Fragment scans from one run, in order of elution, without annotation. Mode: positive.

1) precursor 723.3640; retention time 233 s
185.1640: 91
213.1564: 95
215.1363: 43
229.1541: 100
263.1401: 40
357.1556: 70
358.1519: 46
367.1574: 50
429.1914: 51
471.1977: 76
542.2326: 84
543.2404: 57
721.3898: 49
723.3591: 67

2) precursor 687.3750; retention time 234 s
120.0830: 26
159.0914: 28
229.1543: 34
243.1353: 27
300.1884: 21
314.1740: 25
357.1717: 30
456.2455: 27
485.2598: 28
537.7771: 47
556.3027: 29
684.3837: 56
685.3691: 34
687.3785: 100

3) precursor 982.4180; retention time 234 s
258.1083: 17
300.1538: 11
389.1511: 11
392.1409: 10
407.1562: 34
447.2235: 13
536.1995: 9
542.2963: 11
576.2574: 13
704.3246: 35
705.3164: 17
833.3647: 48
834.3754: 16
982.4157: 100

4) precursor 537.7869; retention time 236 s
120.0792: 7
141.1040: 6
201.1231: 100
202.1261: 10
215.1382: 10
229.1161: 19
229.1554: 6
263.1373: 13
274.1025: 8
284.1584: 7
331.2320: 7
423.7307: 7
528.7791: 17
529.2854: 7

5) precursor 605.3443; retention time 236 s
86.0959: 33
187.1071: 27
228.1350: 28
229.1180: 37
229.1543: 55
358.1682: 27
471.2589: 31
474.1974: 32
489.2737: 31
490.2719: 27
602.3469: 59
602.8087: 34
603.3290: 56
605.3458: 100

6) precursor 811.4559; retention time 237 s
155.0819: 15
229.1523: 11
252.1375: 21
323.2068: 15
351.2025: 30
438.2302: 21
549.2562: 13
567.2748: 20
594.3010: 10
652.3763: 13
680.3616: 44
681.3635: 17
793.4424: 11
811.4527: 100

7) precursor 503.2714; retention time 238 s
120.0796: 32
136.0763: 18
186.1217: 17
201.1232: 100
202.1257: 17
214.1162: 39
229.1182: 26
229.1532: 34
230.0774: 31
329.1433: 41
379.1952: 18
397.2047: 48
417.2438: 47
451.2324: 33

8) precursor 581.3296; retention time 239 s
129.1003: 24
132.1010: 10
186.1227: 11
201.1233: 13
215.1392: 10
226.1153: 14
229.1538: 41
233.1485: 29
398.2762: 13
515.2214: 8
556.7883: 18
557.2864: 9
575.6562: 9
581.3314: 100

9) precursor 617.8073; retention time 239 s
120.0802: 25
187.0704: 28
215.1377: 25
216.1411: 20
229.1545: 34
230.0755: 100
243.1343: 86
276.1187: 29
315.1665: 22
343.1602: 59
356.2208: 25
615.3461: 91
615.4089: 21
617.8099: 27

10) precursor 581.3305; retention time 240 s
120.0810: 13
129.1012: 19
166.0872: 13
199.1774: 10
215.1361: 20
226.1157: 19
229.1540: 33
233.1482: 17
243.1364: 10
352.1690: 9
499.3242: 9
517.3343: 15
575.6561: 18
581.3284: 100

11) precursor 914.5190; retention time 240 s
159.0874: 5
215.1371: 9
427.2552: 7
473.2419: 7
487.3098: 6
557.2647: 5
652.3221: 5
670.3432: 9
783.4316: 12
784.4337: 6
911.8763: 6
912.4946: 15
912.9268: 6
914.5151: 100

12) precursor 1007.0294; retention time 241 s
263.1368: 7
323.1706: 7
473.2413: 27
474.2444: 11
487.3110: 10
489.2925: 6
534.3187: 9
585.3043: 14
795.9263: 6
1002.5602: 8
1003.5639: 9
1004.5151: 27
1005.5132: 27
1007.0297: 100

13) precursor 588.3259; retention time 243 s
120.0795: 24
199.1781: 19
201.1217: 14
215.1372: 23
227.1734: 30
229.1535: 21
231.0988: 92
232.1022: 14
245.1851: 17
344.1457: 18
344.1812: 100
345.1878: 16
358.2677: 18
457.2623: 27

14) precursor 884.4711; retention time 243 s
215.1424: 13
243.1317: 20
344.1583: 14
373.2380: 13
398.1643: 43
497.2338: 27
622.2787: 21
623.2792: 17
640.2993: 27
642.3428: 90
643.3449: 36
721.3596: 17
739.3555: 41
884.4715: 100

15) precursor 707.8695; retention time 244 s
231.1699: 26
280.1688: 19
284.1936: 23
413.2405: 54
415.2535: 100
416.2581: 30
549.2682: 20
562.3327: 19
576.2993: 40
583.7837: 21
640.3254: 45
640.8260: 24
649.8290: 24
707.8706: 74

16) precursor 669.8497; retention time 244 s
120.0803: 70
166.0874: 29
229.1543: 37
263.1388: 100
277.1163: 28
313.1537: 46
314.1639: 28
329.1456: 41
539.2469: 27
587.3137: 29
667.3307: 23
667.3875: 45
667.8417: 44
668.3436: 24

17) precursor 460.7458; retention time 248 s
120.0806: 100
157.1348: 20
166.0913: 19
167.0442: 20
184.0730: 20
185.0577: 23
185.1308: 33
201.1225: 20
202.0825: 46
230.0720: 34
249.1183: 22
279.1675: 64
302.2137: 24
431.2563: 27

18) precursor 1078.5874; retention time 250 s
263.1377: 8
317.1782: 8
325.1870: 14
438.2324: 8
453.2443: 28
454.2397: 7
641.3585: 100
642.3624: 24
754.4556: 10
762.4105: 48
763.4209: 12
890.4753: 9
961.5106: 8
1078.5911: 22

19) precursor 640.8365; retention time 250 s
166.0841: 13
229.1162: 9
229.1521: 45
230.1182: 8
263.1383: 100
264.1417: 25
323.1729: 13
416.2482: 11
512.3138: 9
585.3015: 20
586.3063: 13
625.3323: 9
630.2776: 9
638.3566: 9

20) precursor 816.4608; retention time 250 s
228.1418: 14
272.1721: 42
300.1694: 20
411.2440: 15
428.2505: 21
483.2356: 23
501.2406: 45
517.2808: 17
568.3326: 15
586.3303: 17
614.3303: 28
615.3251: 25
727.4139: 26
816.4619: 100

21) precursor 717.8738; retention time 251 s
200.1379: 7
212.1445: 3
228.1349: 5
229.1540: 7
263.1382: 100
264.1396: 13
318.1443: 5
358.1557: 4
472.2645: 4
474.2561: 5
490.2633: 5
568.2750: 4
585.2986: 13
586.3055: 5

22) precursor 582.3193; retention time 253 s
86.0952: 40
120.0813: 100
132.0800: 16
136.0730: 19
159.0874: 23
171.1056: 23
201.1213: 29
215.1354: 34
219.1494: 65
229.1533: 24
246.1255: 41
247.1453: 61
248.1452: 21
347.2235: 20

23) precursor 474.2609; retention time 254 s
86.1001: 57
120.0806: 79
136.0760: 82
200.1407: 66
201.1229: 82
215.1204: 100
215.1373: 70
249.1597: 48
253.1618: 75
270.1886: 46
278.1555: 66
293.1165: 42
344.1788: 42
400.1982: 51

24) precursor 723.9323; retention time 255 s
229.1534: 83
263.1414: 23
316.1483: 100
317.1504: 19
401.2414: 10
425.7721: 25
426.2736: 19
429.2352: 80
430.2344: 23
463.2023: 12
509.8190: 36
510.3169: 19
722.3451: 10
723.9319: 40

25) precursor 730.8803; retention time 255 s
202.0808: 32
229.1541: 19
259.1007: 29
372.1931: 33
415.2512: 37
429.2058: 13
504.2792: 44
505.2768: 15
571.3347: 30
615.3458: 14
673.8718: 15
728.3380: 15
728.4263: 18
730.8764: 100

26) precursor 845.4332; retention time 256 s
347.1673: 8
415.2551: 27
416.2582: 10
615.2732: 9
777.8806: 18
786.8823: 9
808.0023: 16
842.9235: 14
843.1390: 10
843.3754: 11
843.4697: 13
843.6265: 13
843.8729: 11
845.4338: 100

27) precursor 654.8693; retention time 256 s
120.0804: 16
185.1650: 15
199.1033: 15
213.1582: 16
215.1398: 31
227.1004: 25
229.1544: 26
300.1567: 16
413.2414: 20
526.3208: 15
548.7959: 100
549.2950: 90
549.7917: 42
654.8685: 22

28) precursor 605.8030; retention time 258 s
120.0811: 100
166.0879: 22
173.1291: 19
215.1362: 39
228.1319: 29
229.1557: 40
245.1257: 29
249.1206: 40
263.1308: 21
286.1412: 56
313.1536: 24
428.2890: 29
591.3588: 25
600.8379: 19

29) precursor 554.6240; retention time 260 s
86.0945: 26
120.0813: 33
201.1277: 22
202.0835: 23
229.1133: 16
229.1547: 32
230.0758: 100
243.1348: 15
263.1391: 19
276.1319: 37
277.1165: 20
343.1597: 22
517.3091: 17
518.3143: 18

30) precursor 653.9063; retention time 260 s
200.1378: 47
201.1378: 24
228.1339: 54
229.1176: 61
300.1543: 31
313.2238: 27
341.2161: 100
342.2015: 46
413.2376: 73
434.2604: 29
440.2834: 46
526.3228: 27
548.7956: 29
549.2941: 22

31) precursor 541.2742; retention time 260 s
120.0804: 100
121.0861: 17
129.1004: 17
169.0950: 25
183.1503: 20
200.1368: 21
201.1238: 30
233.1119: 18
235.1087: 22
254.1447: 23
263.1054: 29
279.1687: 23
313.1525: 23
376.1860: 22

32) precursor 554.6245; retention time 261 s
86.0973: 25
120.0812: 66
185.0543: 23
201.1205: 18
202.0799: 51
229.1542: 27
230.0764: 100
276.1329: 79
277.1302: 19
298.1377: 21
343.1599: 36
389.2177: 18
517.3047: 19
522.3000: 19

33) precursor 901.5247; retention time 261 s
302.1336: 16
415.2175: 82
416.2205: 26
500.3068: 18
528.3007: 100
529.3046: 33
530.3044: 14
623.3697: 17
641.3891: 38
642.3868: 21
657.3347: 16
770.4213: 54
771.4350: 18
901.5249: 99

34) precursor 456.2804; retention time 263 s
86.0976: 14
131.1153: 17
173.1259: 51
201.1214: 31
229.1520: 100
230.1510: 21
241.1901: 13
242.1501: 47
257.1259: 20
301.1525: 14
314.2081: 15
321.1292: 16
370.2060: 48
442.2661: 18

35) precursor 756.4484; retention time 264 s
120.0829: 20
169.1319: 28
197.1262: 44
201.1215: 24
229.1560: 17
255.1479: 12
298.1759: 38
310.2081: 42
425.2403: 47
482.3376: 29
492.3104: 13
556.3369: 100
557.3359: 47
756.4509: 12

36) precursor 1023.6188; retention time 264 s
120.0769: 13
265.1678: 8
318.1739: 11
435.1877: 8
511.1719: 8
571.3189: 8
605.2567: 8
688.3070: 7
782.4280: 10
822.7993: 9
922.0295: 8
980.0842: 8
1021.5107: 14
1023.6228: 100

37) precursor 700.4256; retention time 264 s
86.0950: 24
201.0831: 32
201.1207: 37
215.1410: 70
216.1425: 24
217.1348: 28
229.1174: 100
229.1562: 24
242.1511: 68
297.1847: 23
342.2067: 50
359.2290: 37
426.2022: 53
470.2642: 63

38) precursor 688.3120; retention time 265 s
104.0529: 24
159.0917: 100
160.0939: 11
187.0847: 8
240.0970: 48
290.1320: 22
295.1367: 8
301.1537: 39
318.1268: 18
318.1790: 25
343.1476: 7
371.1361: 25
529.2217: 16
557.2175: 24

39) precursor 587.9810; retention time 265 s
120.0789: 30
159.0931: 27
169.0987: 37
186.1215: 27
214.1162: 67
229.1164: 29
229.1534: 34
263.1375: 42
276.1322: 100
313.1471: 25
329.1449: 98
397.2071: 60
522.2958: 49
587.9787: 52

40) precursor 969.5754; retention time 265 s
423.2943: 12
430.2103: 7
547.2862: 87
548.2853: 23
549.2947: 9
738.4453: 8
739.4651: 6
743.4028: 35
744.4130: 12
852.5159: 5
965.4982: 5
966.4897: 10
967.5043: 7
969.5791: 100

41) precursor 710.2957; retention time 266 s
129.1029: 10
136.0722: 14
159.0888: 11
199.1825: 14
201.1202: 9
229.1530: 13
233.1661: 10
234.1196: 10
263.1379: 15
342.2192: 13
430.2338: 10
584.2661: 10
597.2120: 48
710.2912: 100

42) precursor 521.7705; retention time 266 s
104.0520: 9
120.0801: 100
121.0826: 10
159.0884: 9
213.0830: 9
217.1342: 9
229.1536: 8
245.1258: 20
249.1236: 11
263.1372: 25
267.1321: 17
417.2626: 16
512.7621: 27
513.2688: 12

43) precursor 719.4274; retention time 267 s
229.1537: 25
246.0930: 41
358.2174: 22
359.1737: 100
360.1753: 27
440.2894: 27
458.2441: 20
472.2602: 90
543.3334: 18
554.3057: 16
571.3251: 92
572.3292: 27
717.4131: 43
719.4245: 63

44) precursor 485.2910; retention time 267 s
86.0936: 9
104.0525: 6
120.0811: 15
169.1316: 9
197.1259: 8
199.1816: 15
227.1740: 7
228.1409: 6
229.1531: 100
230.1600: 12
231.1117: 12
356.1613: 7
407.2695: 6
431.1927: 6

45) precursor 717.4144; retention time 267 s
228.1330: 15
229.1536: 98
246.0893: 22
341.2162: 26
358.2099: 16
359.1707: 100
360.1781: 30
455.2314: 19
458.2444: 22
472.2593: 76
473.2585: 31
571.3242: 94
572.3270: 37
717.4153: 32

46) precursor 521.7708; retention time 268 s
104.0536: 37
120.0813: 100
213.0876: 17
215.1176: 17
217.1358: 35
229.1550: 16
245.1288: 37
249.1269: 19
263.1359: 28
279.1674: 26
297.1241: 25
356.1638: 16
417.2605: 41
512.7650: 20

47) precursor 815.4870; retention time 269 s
215.1389: 20
228.1325: 100
326.1713: 19
341.2175: 41
342.2204: 29
344.1860: 19
442.2659: 29
553.2980: 61
554.3078: 20
571.3050: 44
572.3109: 25
684.3939: 41
685.4086: 21
815.4914: 17

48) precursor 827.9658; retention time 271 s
199.1777: 13
316.1465: 12
344.1802: 19
364.1551: 11
387.1925: 13
428.2218: 13
429.2204: 18
500.2720: 68
712.8805: 26
713.3987: 11
762.4244: 16
762.9218: 38
763.4309: 19
827.9655: 100

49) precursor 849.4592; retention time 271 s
558.2134: 9
574.2916: 24
575.2842: 12
725.4120: 14
770.3442: 9
785.3946: 11
790.9187: 17
808.0048: 76
808.9952: 15
815.4564: 15
816.4736: 9
840.4532: 9
847.4617: 16
849.4597: 100

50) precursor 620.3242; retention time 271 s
120.0792: 20
201.1264: 15
207.1125: 100
229.1550: 27
235.1075: 76
263.1367: 18
302.1499: 55
334.1780: 25
342.1968: 15
526.2832: 15
564.3107: 48
565.3193: 14
612.3160: 15
620.3174: 18

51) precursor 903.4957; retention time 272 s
186.1700: 7
342.2056: 9
441.2666: 22
442.2724: 8
477.2651: 15
489.2667: 7
588.3377: 22
633.3796: 16
684.8671: 7
746.4631: 8
756.3401: 7
844.4964: 7
895.5041: 6
903.4993: 100

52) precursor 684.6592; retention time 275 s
110.0706: 16
120.0797: 11
157.0666: 9
175.0669: 14
203.0645: 8
229.1550: 14
231.1600: 8
247.1095: 100
248.1161: 12
332.1125: 10
439.2926: 11
558.1841: 8
566.2618: 9
682.3489: 9

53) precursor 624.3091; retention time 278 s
185.1660: 25
187.0707: 7
201.1215: 8
213.1592: 16
215.1426: 6
229.1534: 8
230.1226: 6
247.1095: 100
248.1096: 17
249.1070: 18
302.1450: 6
487.2732: 6
621.9670: 6
622.0294: 18

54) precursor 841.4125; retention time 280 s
216.1003: 19
267.1384: 20
363.1631: 23
381.1774: 53
494.2575: 41
539.2748: 29
570.8105: 22
649.3618: 19
756.9077: 23
797.3748: 28
814.9089: 18
831.4458: 22
831.9125: 19
839.4358: 100

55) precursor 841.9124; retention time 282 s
120.0797: 16
202.0803: 22
276.1171: 31
347.1617: 12
349.1480: 13
440.2138: 54
539.2776: 39
540.2822: 15
704.3627: 15
796.8961: 20
834.4291: 13
839.4400: 20
839.9458: 19
841.9152: 100

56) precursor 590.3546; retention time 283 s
200.1379: 47
201.1254: 36
212.1027: 70
228.1342: 27
229.1161: 68
280.1609: 21
325.1867: 27
341.2162: 100
342.2014: 99
440.2886: 46
441.2751: 36
442.2642: 100
443.2646: 25
509.2713: 40

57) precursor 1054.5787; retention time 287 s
419.2228: 13
490.3051: 11
518.2966: 47
556.2973: 12
586.3580: 17
631.3821: 14
713.3650: 19
760.4149: 24
761.4266: 14
762.4368: 12
801.4153: 11
923.4849: 27
924.4922: 13
1054.5835: 100

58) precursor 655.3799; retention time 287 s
212.1010: 32
246.0903: 61
325.1855: 34
345.1609: 18
359.1720: 65
442.2631: 100
443.2710: 22
444.2620: 23
458.2397: 23
472.2594: 58
509.2713: 15
571.3262: 55
572.3291: 21
622.3583: 21

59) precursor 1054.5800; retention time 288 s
295.1652: 6
419.2296: 13
518.2953: 29
519.3011: 14
537.2867: 7
631.3828: 26
632.3917: 13
647.3508: 7
760.4222: 35
761.4250: 20
762.4250: 7
923.4886: 40
924.4845: 18
1054.5819: 100

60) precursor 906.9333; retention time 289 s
347.1650: 7
460.2437: 5
486.2356: 15
579.2654: 5
580.2597: 7
654.3488: 5
682.3531: 35
683.3574: 5
769.3940: 5
799.8535: 5
808.3721: 5
902.9276: 6
904.9528: 7
906.9308: 100

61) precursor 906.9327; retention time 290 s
80.9485: 26
373.1645: 22
425.2668: 24
486.2408: 21
669.2863: 21
769.3777: 24
769.8782: 23
841.3958: 23
862.8993: 23
903.2724: 25
903.4977: 21
904.4396: 42
904.9435: 58
906.9301: 100

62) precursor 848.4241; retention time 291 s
201.1179: 11
229.1561: 18
300.1873: 8
314.1566: 8
349.1418: 10
397.2961: 9
416.2415: 8
516.2695: 8
547.3167: 10
664.3690: 8
689.3857: 8
747.9119: 10
800.3340: 8
808.0018: 100

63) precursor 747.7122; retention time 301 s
104.0533: 34
151.0776: 22
187.1010: 20
246.0887: 37
333.1223: 24
403.1911: 19
462.1834: 18
627.3231: 19
660.6915: 23
703.3678: 44
704.3548: 25
742.3683: 24
745.9174: 19
747.7160: 100

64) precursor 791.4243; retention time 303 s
129.1016: 16
136.0767: 11
203.0997: 17
480.2562: 10
632.8561: 13
663.7151: 11
669.5845: 11
725.3787: 10
733.3234: 10
776.1782: 10
779.3392: 12
786.9048: 11
787.9175: 16
791.4254: 100

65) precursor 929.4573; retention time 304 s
217.0915: 13
286.1742: 9
389.0836: 10
559.2666: 9
599.2805: 9
620.7657: 11
806.4020: 9
829.3961: 10
835.9803: 10
836.4654: 12
863.4177: 9
865.9331: 12
869.9729: 9
929.4556: 100

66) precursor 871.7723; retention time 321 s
127.0860: 14
203.0880: 12
260.1074: 19
345.1912: 27
359.1924: 9
373.1917: 46
504.2451: 11
505.2365: 17
704.3794: 13
748.3841: 9
801.4362: 9
804.4016: 9
858.2964: 9
871.7712: 100

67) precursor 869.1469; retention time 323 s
127.0839: 28
175.0899: 33
203.0789: 30
260.1074: 49
345.1948: 77
347.1803: 25
370.1793: 30
373.1873: 100
504.2241: 58
704.4282: 23
774.4119: 32
865.7545: 36
866.0995: 29
866.4276: 30

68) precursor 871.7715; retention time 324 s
175.0892: 6
203.0821: 6
260.1040: 15
345.1940: 14
346.1943: 4
373.1895: 23
374.1983: 4
428.2273: 4
504.2329: 9
618.2764: 4
703.3738: 5
705.3044: 4
804.0681: 4
871.7696: 100

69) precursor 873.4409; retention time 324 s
127.0874: 4
175.0898: 6
203.0853: 8
260.1069: 10
345.1970: 19
346.1987: 4
373.1887: 28
374.1896: 7
382.1961: 4
504.2396: 5
777.9146: 9
866.0978: 6
871.4352: 69
871.7695: 100

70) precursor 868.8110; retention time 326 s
203.0879: 44
260.1057: 43
345.1942: 100
373.1911: 76
503.2627: 44
504.2349: 44
610.3398: 39
704.3806: 51
801.4575: 49
801.7900: 53
813.7687: 41
865.4211: 51
866.1491: 46
866.4219: 43

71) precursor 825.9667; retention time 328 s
234.1237: 20
262.1169: 20
306.1487: 47
390.1752: 21
434.2449: 66
435.2445: 25
519.2138: 25
520.2304: 16
547.3235: 52
646.3945: 33
647.3992: 18
759.4799: 34
760.4818: 17
825.9645: 100

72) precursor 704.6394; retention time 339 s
184.0729: 100
185.0722: 3
211.0787: 3
217.1335: 4
245.1274: 3
245.2426: 2
463.2057: 3
556.3081: 3
575.3682: 2
637.7623: 3
643.8359: 3
656.0596: 3
702.9891: 2
704.6370: 5

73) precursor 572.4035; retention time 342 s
129.1020: 100
130.1080: 13
169.1037: 9
186.1207: 19
198.1197: 9
281.1318: 9
297.1347: 14
305.1758: 26
383.2057: 10
396.3163: 11
412.9301: 9
480.3195: 9
484.3510: 14
572.4019: 17

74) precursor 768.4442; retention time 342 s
120.0788: 32
187.1443: 100
272.1617: 35
375.2052: 26
393.2227: 25
394.2270: 35
403.2074: 52
506.3033: 26
516.2822: 36
619.3902: 25
649.8806: 40
702.3649: 29
732.4678: 25
768.4476: 57

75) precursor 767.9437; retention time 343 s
187.1431: 67
215.1370: 36
393.2212: 23
403.1959: 37
506.3034: 49
507.3089: 26
516.2850: 32
649.8842: 36
650.3967: 21
661.8838: 16
723.4069: 15
732.4818: 32
733.4773: 20
767.9445: 100

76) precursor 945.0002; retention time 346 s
112.0500: 47
207.1342: 40
253.1247: 61
502.2975: 42
561.3470: 56
609.2800: 52
677.2258: 36
703.3810: 61
779.5219: 41
842.1508: 36
850.4359: 42
877.5085: 38
931.7612: 41
944.9970: 100

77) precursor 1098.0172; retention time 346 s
140.0694: 4
241.1104: 5
425.2107: 4
512.2489: 4
586.2679: 4
605.0980: 4
727.5461: 4
873.4075: 5
878.2006: 4
888.2814: 6
908.3851: 5
1036.0415: 4
1045.5305: 9
1098.0159: 100

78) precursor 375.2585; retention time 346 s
95.0868: 78
107.0848: 64
109.1138: 50
115.0867: 76
117.0677: 48
121.0987: 69
122.1044: 54
149.1315: 95
170.0977: 50
183.0996: 55
185.0983: 100
202.1042: 58
209.1431: 54
215.1457: 50

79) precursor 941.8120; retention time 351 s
236.1082: 42
253.1242: 100
254.1195: 41
337.0949: 54
490.2520: 50
566.3074: 60
619.2980: 49
703.3937: 52
704.3965: 53
725.9821: 52
741.9832: 43
819.8103: 68
938.0716: 54
940.2245: 66

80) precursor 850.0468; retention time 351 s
104.0523: 8
129.1012: 20
187.0687: 9
203.1007: 11
387.3053: 8
454.7816: 8
471.0742: 8
499.2526: 8
659.3614: 8
711.3940: 9
808.0029: 100
808.9973: 24
832.7322: 8
841.3967: 10

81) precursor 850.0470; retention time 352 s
84.0456: 11
214.1230: 10
362.1541: 11
377.2082: 11
463.1844: 13
492.2690: 14
633.0048: 15
682.8265: 12
744.7117: 11
798.9042: 10
807.9974: 100
808.3721: 10
809.0017: 16
810.8464: 13

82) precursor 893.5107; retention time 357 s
229.1101: 12
229.1543: 100
230.1522: 11
285.9029: 12
437.1922: 9
585.3193: 11
635.3406: 10
691.8678: 12
701.3497: 10
755.4125: 12
794.4261: 9
843.5276: 9
849.4574: 16
868.5198: 12

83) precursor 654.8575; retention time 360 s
86.0990: 22
101.0715: 50
104.0579: 16
120.0826: 100
165.1022: 25
187.1438: 91
215.1391: 58
219.1537: 22
343.1971: 85
347.1708: 16
462.2527: 17
575.3353: 56
576.3384: 20
608.9904: 16

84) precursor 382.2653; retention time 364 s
86.0952: 66
95.0833: 70
113.1079: 66
121.1027: 79
137.0963: 72
137.1278: 64
181.0964: 69
185.1028: 88
203.1772: 90
231.9600: 87
251.1529: 96
268.1781: 100
269.1742: 73
307.1076: 70

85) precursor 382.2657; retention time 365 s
109.1003: 49
129.1024: 51
129.1148: 50
137.1302: 50
140.0641: 42
162.1358: 50
163.1529: 53
183.1251: 43
185.1017: 100
251.1533: 56
268.1605: 41
287.1046: 47
313.2043: 51
371.2622: 46

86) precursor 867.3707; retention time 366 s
437.1903: 10
438.1904: 3
453.1649: 100
454.1686: 27
455.1642: 10
853.5054: 2

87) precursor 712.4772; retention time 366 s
119.0836: 8
135.0766: 9
156.0637: 6
177.0263: 6
201.1190: 9
250.2519: 8
280.2625: 100
281.2656: 24
295.1419: 7
437.1917: 74
438.1975: 22
454.1701: 5
563.0494: 7
618.3452: 7

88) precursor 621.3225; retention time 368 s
136.0754: 27
221.1494: 9
233.0781: 10
237.1178: 9
245.0930: 11
249.1585: 33
406.2506: 10
437.1906: 100
438.1945: 12
500.7336: 11
561.2961: 9
568.6602: 11
569.3123: 11
584.2668: 9

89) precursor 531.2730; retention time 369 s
91.0551: 6
99.0455: 5
114.0584: 3
118.0860: 21
118.1073: 4
119.0841: 100
120.0876: 12
121.0950: 3
133.0649: 19
135.0821: 11
211.0623: 3
263.1288: 9
272.2002: 3
367.1474: 3

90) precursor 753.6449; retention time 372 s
101.0694: 45
104.0511: 31
136.0754: 100
137.0769: 16
187.1433: 47
215.1390: 59
249.1562: 27
277.1587: 21
283.1274: 70
343.1953: 47
414.1635: 25
437.1895: 63
438.1941: 16
751.4037: 16

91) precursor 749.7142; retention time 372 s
104.0539: 18
120.0671: 18
136.0755: 64
187.1400: 18
215.1407: 16
242.1457: 23
249.1607: 99
277.1534: 17
283.1274: 48
343.1958: 23
437.1919: 100
438.1960: 26
491.3037: 13
744.3875: 12

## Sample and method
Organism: Homo sapiens
Acquired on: maXis
Clinical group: cystic fibrosis
Extract: ethyl acetate and methanol
Material: sputum
Method: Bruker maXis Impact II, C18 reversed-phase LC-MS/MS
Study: Longitudinal CF Sputum Samples
Tags: Cystic Fibrosis
